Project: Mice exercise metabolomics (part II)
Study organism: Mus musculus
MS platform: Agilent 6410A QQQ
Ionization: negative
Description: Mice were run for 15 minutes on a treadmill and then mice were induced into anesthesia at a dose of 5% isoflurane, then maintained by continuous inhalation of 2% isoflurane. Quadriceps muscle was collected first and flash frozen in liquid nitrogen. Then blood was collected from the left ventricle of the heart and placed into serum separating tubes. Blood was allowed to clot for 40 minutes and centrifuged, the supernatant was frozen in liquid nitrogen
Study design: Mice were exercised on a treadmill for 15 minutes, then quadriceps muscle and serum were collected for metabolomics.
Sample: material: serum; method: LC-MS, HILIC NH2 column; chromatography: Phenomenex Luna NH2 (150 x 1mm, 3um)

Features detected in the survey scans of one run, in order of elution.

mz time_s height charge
325.022 390 1.8e3 -
336.900 390 1.1e3 -
225.081 391 1.1e3 -
284.269 391 1.1e3 -
177.045 392 1.5e3 -
256.241 392 1.4e3 -
126.908 392 1.4e3 -
365.032 392 1.1e3 -
314.908 392 1.1e3 -
136.894 392 1.0e3 -
347.090 392 1.0e3 -
136.940 392 9.5e2 -
316.065 393 1.1e3 -
180.992 394 1.4e3 -
174.958 394 1.1e3 -
288.072 394 7.8e2 -
230.989 396 1.4e3 -
332.920 396 8.9e2 -
253.016 396 7.4e2 -
160.844 399 1.0e3 -
388.135 399 1.0e3 -
331.101 399 1.0e3 -
234.924 399 8.7e2 -
257.924 399 8.1e2 -
233.000 399 7.9e2 -
271.158 399 7.4e2 -
286.103 400 1.0e3 -
225.080 400 9.3e2 -
211.066 400 8.9e2 -
280.987 400 8.7e2 -
174.961 401 7.7e2 -
417.071 402 2.0e3 1
262.064 402 9.9e2 -
146.027 402 8.3e2 -
251.033 402 8.0e2 -
267.018 402 7.3e2 -
494.967 403 8.2e2 -
263.058 404 2.0e3 -
241.219 405 1.1e3 -
259.920 405 7.4e2 -
234.004 406 7.6e2 -
227.203 407 1.6e3 -
177.042 407 1.4e3 -
261.136 407 9.0e2 -
332.920 408 8.6e2 -
330.085 409 1.0e3 -
275.109 409 9.1e2 -
195.034 409 8.4e2 -
276.053 410 1.1e3 -
250.044 410 1.0e3 -
314.907 410 9.1e2 -
144.069 410 7.9e2 -
417.074 412 2.2e3 -
330.976 412 1.1e3 -
173.960 412 9.0e2 -
380.977 412 8.4e2 -
262.068 413 9.5e2 -
487.298 414 8.6e2 -
444.977 414 8.6e2 -
195.038 414 7.3e2 -
1033.988 416 1.4e3 -
194.908 417 1.8e3 -
326.030 417 1.1e3 -
225.083 417 8.4e2 -
170.835 417 7.8e2 -
262.063 417 7.4e2 -
293.181 417 7.4e2 -
380.979 418 8.8e2 -
176.986 418 8.1e2 -
171.140 419 2.3e3 -
331.101 419 1.0e3 -
275.106 419 8.0e2 -
394.981 419 7.9e2 -
329.094 420 1.2e3 -
251.043 422 8.2e2 -
330.979 423 1.1e3 -
233.927 423 8.9e2 -
194.990 423 8.8e2 -
185.155 423 8.4e2 -
177.045 424 1.3e3 -
225.086 425 1.1e3 -
594.962 427 8.9e2 -
394.977 428 8.1e2 -
230.990 429 1.5e3 -
225.083 429 1.1e3 -
286.105 429 1.0e3 -
327.017 429 7.6e2 -
968.002 430 7.4e2 -
211.933 431 8.7e2 -
262.065 431 8.2e2 -
195.034 431 8.1e2 -
347.089 431 7.8e2 -
265.152 431 7.4e2 -
235.184 432 1.2e3 -
880.021 432 9.3e2 -
305.074 432 8.3e2 -
185.156 432 7.8e2 -
177.043 433 1.3e3 -
694.963 433 8.2e2 -
332.917 433 8.0e2 -
326.034 434 1.1e3 -
958.973 435 1.9e3 -
230.986 435 1.4e3 -
284.268 435 9.5e2 -
380.976 435 8.4e2 -
311.000 436 7.5e2 -
316.067 437 9.3e2 -
286.105 437 9.3e2 -
487.302 437 8.7e2 -
444.981 437 8.4e2 -
250.983 437 8.1e2 -
233.001 437 7.8e2 -
418.075 437 7.2e2 -
341.033 439 1.0e3 -
262.061 441 7.3e2 -
257.926 443 7.4e2 -
594.964 444 9.8e2 -
235.185 444 9.4e2 -
161.843 444 7.2e2 -
388.135 445 8.2e2 -
280.151 447 9.5e2 -
278.154 448 2.1e3 -
330.082 448 1.1e3 -
170.834 448 7.6e2 -
430.974 451 7.8e2 -
277.056 452 7.8e2 -
271.087 453 1.6e3 -
332.917 453 1.4e3 -
262.065 453 1.0e3 -
271.157 453 7.7e2 -
347.088 453 7.4e2 -
130.994 454 1.6e3 -
644.961 454 9.4e2 -
251.038 454 7.7e2 -
394.973 455 7.8e2 -
227.201 456 1.2e3 -
160.843 456 1.1e3 -
326.027 456 1.1e3 -
427.258 456 9.5e2 -
171.138 457 2.1e3 -
427.262 457 1.0e3 -
195.036 458 1.0e3 -
209.936 459 1.3e3 -
171.141 463 1.9e3 -
694.957 464 9.2e2 -
241.219 464 9.1e2 -
331.100 465 1.0e3 -
235.185 465 9.3e2 -
277.053 466 8.9e2 -
257.927 466 7.3e2 -
234.926 467 9.2e2 -
487.300 468 8.4e2 1
125.045 468 8.1e2 -
261.134 469 1.0e3 -
194.989 470 9.5e2 -
968.003 472 7.2e2 -
228.161 474 9.1e2 -
195.040 474 8.3e2 -
314.909 475 8.2e2 -
744.954 476 8.7e2 -
177.042 477 1.5e3 -
225.081 477 1.0e3 -
347.089 477 9.7e2 -
241.218 477 8.8e2 -
649.076 477 8.4e2 -
394.978 477 8.3e2 -
388.135 478 8.2e2 -
259.923 478 7.5e2 -
275.109 478 7.4e2 -
250.044 479 1.2e3 -
329.098 479 1.0e3 -
253.016 479 7.3e2 -
211.063 480 9.9e2 -
284.269 481 9.8e2 -
161.843 481 7.6e2 -
262.066 483 1.0e3 -
430.974 483 7.7e2 -
334.147 484 8.1e2 -
230.988 485 1.7e3 -
365.031 486 8.9e2 -
336.898 486 8.7e2 -
233.001 486 8.1e2 -
331.105 488 1.0e3 -
261.129 488 9.1e2 -
211.068 488 8.6e2 -
227.203 489 1.5e3 -
241.218 489 1.0e3 -
276.053 489 1.0e3 -
331.100 489 9.0e2 -
172.831 489 7.5e2 -
544.966 490 9.0e2 -
209.936 491 1.2e3 -
327.021 491 1.1e3 -
316.064 493 1.0e3 -
394.978 493 8.3e2 -
271.085 495 1.3e3 -
192.071 495 7.9e2 -
339.035 496 1.7e3 1
136.938 497 1.0e3 -
330.978 498 1.1e3 -
288.069 498 9.5e2 -
250.042 499 1.3e3 -
262.062 499 1.0e3 -
331.919 501 8.0e2 -
326.031 502 1.1e3 -
174.957 502 9.9e2 -
487.296 502 8.2e2 -
130.995 503 1.8e3 -
211.065 503 9.7e2 -
388.131 503 9.2e2 -
327.021 504 1.1e3 -
257.928 504 8.0e2 -
177.041 505 1.6e3 -
330.973 505 9.8e2 -
214.147 505 9.1e2 -
233.000 505 7.5e2 -
250.982 506 9.8e2 -
312.912 507 1.5e3 -
159.846 508 7.5e2 -
347.091 509 1.2e3 1
164.838 509 7.5e2 -
209.070 510 1.3e3 -
199.173 510 1.2e3 -
234.924 510 1.0e3 -
233.927 510 9.3e2 -
380.978 510 7.5e2 -
263.060 513 1.8e3 -
235.183 513 1.1e3 -
330.978 513 9.7e2 -
199.806 514 1.4e3 -
121.031 515 1.7e3 -
92.930 515 8.7e2 -
394.977 515 8.6e2 -
199.807 516 1.4e3 -
444.977 516 9.1e2 -
341.035 516 7.6e2 -
209.066 517 1.2e3 -
330.974 517 9.4e2 -
194.908 518 1.5e3 -
330.084 518 1.3e3 -
316.065 518 1.3e3 -
261.132 518 8.1e2 -
177.044 519 1.5e3 -
195.035 519 9.2e2 -
330.082 521 1.1e3 -
644.960 521 8.1e2 -
280.984 523 1.1e3 -
276.056 523 9.2e2 -
336.901 523 7.7e2 -
331.105 525 1.1e3 -
234.924 525 1.0e3 -
262.065 525 9.6e2 -
286.108 525 8.0e2 -
160.843 526 1.2e3 -
227.203 527 1.4e3 -
276.051 529 9.8e2 -
250.042 530 1.3e3 -
314.907 530 8.7e2 -
173.958 530 8.4e2 -
380.980 530 7.4e2 -
199.171 531 1.2e3 -
271.157 531 8.7e2 -
380.975 531 7.5e2 -
241.216 532 8.4e2 -
234.926 533 9.9e2 -
168.838 534 7.9e2 -
194.989 534 7.3e2 -
341.032 535 9.9e2 -
209.937 536 1.3e3 -
136.893 537 1.3e3 -
209.071 538 1.1e3 -
287.911 538 8.6e2 -
286.104 538 7.9e2 -
339.036 539 1.6e3 -
389.126 539 7.5e2 -
417.074 540 1.8e3 -
261.134 540 9.4e2 -
365.032 540 8.5e2 -
225.083 542 7.7e2 -
287.916 542 7.7e2 -
195.812 543 2.2e3 -
256.237 543 1.6e3 -
180.992 544 1.6e3 -
256.240 544 1.3e3 -
162.843 547 1.4e3 -
326.028 547 1.2e3 -
271.088 548 1.2e3 -
209.938 549 1.2e3 -
250.983 549 1.0e3 -
115.078 551 1.6e3 -
199.809 551 1.5e3 -
331.107 551 1.1e3 -
304.061 552 9.1e2 -
1031.978 552 7.5e2 -
325.022 553 2.1e3 -
380.974 553 1.0e3 -
136.938 554 9.1e2 -
487.295 555 8.1e2 -
173.958 555 7.7e2 -
694.963 555 7.5e2 -
192.070 557 8.3e2 -
135.971 557 7.5e2 -
259.923 558 9.3e2 -
332.918 559 9.9e2 -
423.093 559 7.5e2 -
225.079 559 7.3e2 -
329.095 560 1.4e3 -
250.979 560 1.1e3 -
327.026 560 9.4e2 -
880.022 561 9.5e2 -
194.909 562 9.3e2 -
251.039 562 7.3e2 -
334.151 563 9.5e2 -
277.052 563 9.1e2 -
365.033 564 1.3e3 1
331.102 564 1.3e3 -
288.069 564 1.2e3 -
334.147 564 1.0e3 -
271.159 564 9.2e2 -
388.132 565 1.2e3 -
164.839 565 7.6e2 -
330.081 566 1.9e3 -
208.073 566 1.9e3 -
336.898 566 1.1e3 -
257.925 566 9.7e2 -
311.914 566 7.6e2 -
195.036 567 1.1e3 -
389.131 567 7.9e2 -
339.036 568 1.9e3 -
331.106 568 1.5e3 -
444.976 568 7.9e2 -
372.135 568 7.9e2 -
329.922 568 7.2e2 -
250.043 570 1.4e3 -
494.969 570 7.8e2 -
288.069 571 1.3e3 -
180.991 571 1.2e3 -
262.064 572 8.8e2 -
389.125 572 8.2e2 -
330.923 573 1.6e3 -
250.984 573 1.2e3 -
170.834 574 1.0e3 -
327.022 574 1.0e3 -
277.055 574 9.9e2 -
357.000 574 7.3e2 -
136.937 575 1.1e3 -
280.985 575 1.0e3 -
194.987 575 7.6e2 -
304.062 575 7.3e2 -
209.068 576 1.1e3 -
115.078 577 1.6e3 -
225.081 577 8.5e2 -
211.066 578 1.1e3 -
271.086 580 1.2e3 -
330.976 580 1.1e3 -
235.182 580 9.7e2 -
327.018 581 1.1e3 -
470.255 581 8.0e2 -
211.933 581 7.5e2 -
277.050 582 7.6e2 -
129.093 583 1.1e3 -
286.102 583 7.5e2 -
234.924 584 1.2e3 -
326.027 585 1.4e3 -
276.052 586 1.4e3 -
263.056 589 2.2e3 -
136.938 589 1.1e3 -
341.034 590 1.1e3 -
159.846 590 1.0e3 -
288.911 592 2.3e3 -
171.142 593 1.8e3 -
230.988 593 1.2e3 -
388.130 593 1.2e3 -
339.035 594 1.7e3 -
316.065 594 1.5e3 -
250.985 594 1.2e3 -
336.903 594 8.8e2 -
347.092 595 1.3e3 1
126.906 595 1.0e3 -
180.991 596 1.1e3 -
389.126 596 7.5e2 -
284.268 597 7.9e2 -
288.071 598 1.1e3 -
136.894 598 1.1e3 -
271.158 598 9.3e2 -
170.836 598 9.1e2 -
209.936 599 1.5e3 -
330.084 599 1.2e3 -
136.891 601 9.8e2 -
173.959 601 8.5e2 -
195.036 602 1.1e3 -
132.869 602 7.6e2 -
365.030 602 7.2e2 -
209.067 603 9.4e2 -
250.985 604 1.2e3 -
161.843 604 1.1e3 -
388.135 604 9.2e2 -
261.134 605 8.2e2 -
334.151 605 7.7e2 -
314.908 606 1.1e3 -
